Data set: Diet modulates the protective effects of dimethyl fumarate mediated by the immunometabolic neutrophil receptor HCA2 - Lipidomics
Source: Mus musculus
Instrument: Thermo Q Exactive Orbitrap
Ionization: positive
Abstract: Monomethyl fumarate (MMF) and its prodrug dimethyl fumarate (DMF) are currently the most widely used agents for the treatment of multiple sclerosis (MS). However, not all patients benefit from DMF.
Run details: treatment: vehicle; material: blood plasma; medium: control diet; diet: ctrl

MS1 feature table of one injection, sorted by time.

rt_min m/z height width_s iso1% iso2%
16.38 786.639 2.9e5 13 39 -
16.38 900.684 2.8e5 22 57 -
16.38 863.674 2.8e5 25 - -
16.43 808.623 1.2e6 11 53 -
16.43 913.691 1.1e6 13 64 -
16.43 576.536 9.9e5 11 42 -
16.43 908.737 6.2e5 11 61 -
16.43 581.491 5.2e5 9 35 -
16.43 830.605 3.3e5 11 57 -
16.43 980.281 3.2e5 10 89 92
16.43 1079.738 3.1e5 56 - -
16.43 597.465 2.6e5 9 - -
16.43 580.603 2.3e5 7 - -
16.46 734.607 3.4e5 11 41 -
16.46 1079.486 2.9e5 42 - -
16.46 1135.023 2.5e5 55 83 -
16.46 1146.532 2.5e5 34 - -
16.50 802.669 4.8e6 22 51 14
16.50 836.651 7.9e5 12 32 -
16.50 1022.759 4.0e5 11 72 53
16.50 1123.765 3.3e5 56 100 -
16.50 600.607 2.8e5 9 - -
16.50 1101.248 2.8e5 45 - -
16.50 1090.242 2.6e5 62 117 -
16.54 648.629 9.3e6 11 47 11
16.54 1318.234 4.7e6 9 94 44
16.54 760.622 3.4e6 11 46 12
16.54 612.608 2.1e6 11 46 11
16.54 841.717 1.2e6 14 59 17
16.54 619.603 1.2e6 11 44 -
16.54 782.604 8.3e5 12 54 -
16.54 686.585 8.1e5 13 48 14
16.54 824.648 6.3e5 28 51 -
16.54 707.679 5.7e5 11 42 -
16.54 706.682 3.9e5 11 - -
16.54 1112.758 3.1e5 49 - -
16.54 872.573 2.9e5 11 - -
16.54 1134.267 2.9e5 60 109 -
16.54 1090.492 2.8e5 62 115 -
16.54 264.268 2.5e5 9 - -
16.54 887.675 2.5e5 13 72 -
16.54 863.701 2.4e5 11 - -
16.54 738.599 2.3e5 9 - -
16.57 786.601 9.2e6 9 48 -
16.57 749.548 3.9e6 10 53 16
16.57 744.593 1.8e6 10 55 16
16.57 727.566 1.6e6 10 63 -
16.57 856.676 1.0e6 19 66 18
16.57 803.701 9.2e5 11 59 -
16.57 812.614 9.0e5 9 45 -
16.57 1397.171 6.2e5 9 98 -
16.57 804.586 5.6e5 12 52 -
16.57 548.504 3.8e5 9 - -
16.57 1102.004 3.5e5 54 46 -
16.57 765.522 3.3e5 8 - -
16.57 1113.010 3.2e5 49 78 -
16.57 810.681 2.7e5 10 - -
16.57 825.692 2.4e5 33 - -
16.61 1124.017 3.1e5 51 102 -
16.65 852.684 5.2e6 19 55 -
16.65 676.621 2.3e6 12 45 -
16.65 1101.752 3.2e5 59 124 -
16.65 1079.235 2.5e5 47 - -
16.67 644.595 1.2e7 12 44 10
16.67 604.602 6.3e6 12 46 10
16.67 622.613 2.9e6 12 46 -
16.67 654.639 2.4e6 12 43 -
16.67 937.745 2.3e6 18 65 21
16.67 911.729 2.2e6 16 51 -
16.67 874.666 9.7e5 19 56 -
16.67 870.693 8.1e5 21 54 -
16.67 784.620 4.5e5 14 - -
16.67 932.791 4.1e5 22 59 -
16.67 636.628 3.2e5 10 - -
16.67 660.568 3.2e5 10 - -
16.67 1057.221 2.9e5 50 - -
16.67 906.771 2.8e5 24 - -
16.67 884.735 2.7e5 36 42 -
16.67 907.777 2.7e5 26 - -
16.67 854.604 2.6e5 10 - -
16.67 1000.769 2.5e5 18 - -
16.73 810.638 1.9e6 12 56 -
16.73 1459.287 1.6e6 9 94 -
16.73 586.591 8.0e5 10 33 -
16.73 919.689 6.9e5 16 43 -
16.73 832.618 4.5e5 12 41 -
16.73 1539.326 4.4e5 11 108 -
16.73 669.618 3.6e5 10 - -
16.73 1113.261 3.3e5 30 77 -
16.73 1091.498 3.3e5 29 76 -
16.77 905.669 8.4e6 16 52 17
16.77 877.727 4.7e6 16 56 16
16.77 973.656 2.8e6 16 55 19
16.77 1041.644 2.0e6 16 59 19
16.77 1652.372 1.7e6 11 - -
16.77 1109.632 1.3e6 18 65 20
16.77 1732.411 1.3e6 10 118 -
16.77 818.663 1.1e6 14 54 -
16.77 922.659 8.7e5 16 58 -
16.77 838.183 8.4e5 11 - -
